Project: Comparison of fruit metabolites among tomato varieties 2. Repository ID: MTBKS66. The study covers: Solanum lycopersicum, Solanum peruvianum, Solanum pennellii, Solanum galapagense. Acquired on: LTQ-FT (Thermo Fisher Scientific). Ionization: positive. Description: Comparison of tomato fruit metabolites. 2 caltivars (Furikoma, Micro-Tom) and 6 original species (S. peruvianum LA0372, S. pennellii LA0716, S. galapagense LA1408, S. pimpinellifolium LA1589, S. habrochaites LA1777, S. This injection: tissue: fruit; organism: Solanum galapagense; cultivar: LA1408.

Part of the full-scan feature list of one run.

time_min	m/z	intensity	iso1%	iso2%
49.19	381.036	2.5e4	-	-
49.19	266.233	1.9e4	-	-
49.19	470.358	1.2e4	-	-
49.19	311.995	9.6e3	-	-
49.19	740.497	8.0e3	-	-
49.19	810.881	7.7e3	-	-
49.21	570.459	2.2e4	-	-
49.21	740.509	1.8e4	-	-
49.21	702.539	1.4e4	-	-
49.21	1271.735	1.2e4	-	-
49.21	553.264	1.1e4	-	-
49.21	1125.644	8.1e3	-	-
49.21	236.178	7.1e3	-	-
49.21	757.402	7.1e3	-	-
49.24	784.604	1.7e4	-	-
49.24	738.491	1.2e4	-	-
49.24	811.403	1.1e4	-	-
49.24	540.939	9.5e3	-	-
49.24	379.030	5.5e3	-	-
49.27	732.564	5.0e4	-	-
49.30	752.445	5.9e4	-	-
49.30	247.118	2.8e4	-	-
49.30	732.547	7.7e3	-	-
49.30	273.076	7.6e3	-	-
49.33	1254.543	1.0e4	-	-
49.33	376.050	8.3e3	-	-
49.33	673.483	8.1e3	-	-
49.36	782.587	1.4e4	-	-
49.39	378.020	7.2e3	-	-
49.42	733.568	1.8e4	-	-
49.42	658.512	1.4e4	-	-
49.42	798.592	8.3e3	-	-
49.47	758.558	1.1e4	-	-
49.50	379.039	9.4e4	-	-
49.50	619.532	2.2e4	-	-
49.50	482.406	1.5e4	-	-
49.50	611.277	8.1e3	-	-
49.53	381.036	2.7e4	-	-
49.53	738.492	1.8e4	-	-
49.53	614.486	1.7e4	-	-
49.53	540.604	1.3e4	-	-
49.53	235.176	9.2e3	-	-
49.56	610.296	1.6e4	-	-
49.56	1495.760	9.7e3	-	-
49.56	1118.686	9.4e3	-	-
49.59	309.998	2.1e4	-	-
49.59	811.402	9.8e3	-	-
49.59	609.311	6.7e3	-	-
49.61	1103.707	1.1e4	-	-
49.61	608.268	7.3e3	-	-
49.64	540.604	1.2e4	-	-
49.70	308.001	2.6e4	-	-
49.70	739.496	9.9e3	-	-
49.70	377.033	7.2e3	-	-
49.70	1271.738	6.7e3	-	-
49.73	336.327	2.5e4	-	-
49.73	376.023	9.4e3	-	-
49.73	803.567	9.2e3	-	-
49.73	785.559	7.9e3	-	-
49.73	610.305	7.4e3	-	-
49.73	784.619	7.3e3	-	-
49.76	781.585	3.2e4	-	-
49.76	382.030	1.9e4	-	-
49.76	783.575	9.1e3	-	-
49.79	810.952	6.1e3	-	-
49.79	756.575	6.1e3	-	-
49.82	798.613	3.6e4	52	-
49.82	438.380	1.4e4	-	-
49.82	1254.537	1.1e4	-	-
49.82	810.437	7.7e3	-	-
49.82	610.243	5.1e3	-	-
49.85	236.178	8.1e3	-	-
49.87	782.572	1.3e4	-	-
49.90	377.042	9.7e4	-	-
49.90	249.206	1.1e4	-	-
49.90	1125.645	7.9e3	-	-
49.96	810.399	2.2e4	-	-
49.96	540.604	1.2e4	-	-
49.96	553.596	1.0e4	-	-
49.96	1101.637	5.4e3	-	-
49.96	378.020	5.3e3	-	-
49.99	394.354	1.2e4	-	-
49.99	540.956	1.2e4	-	-
49.99	610.213	6.4e3	-	-
50.02	526.432	1.9e4	-	-
50.02	1101.662	9.0e3	75	-
50.05	266.233	2.1e4	-	-
50.05	781.565	7.3e3	-	-
50.08	381.036	2.7e4	-	-
50.08	309.998	2.5e4	-	-
50.08	620.535	1.1e4	-	-
50.14	999.565	1.1e4	-	-
50.17	757.582	6.7e3	-	-
50.17	376.050	5.9e3	-	-
50.19	610.307	7.4e3	-	-
50.25	391.285	2.6e4	-	-
50.25	482.406	1.8e4	-	-
50.25	269.810	1.0e4	-	-
50.28	377.038	1.5e4	-	-
50.28	438.379	8.4e3	-	-
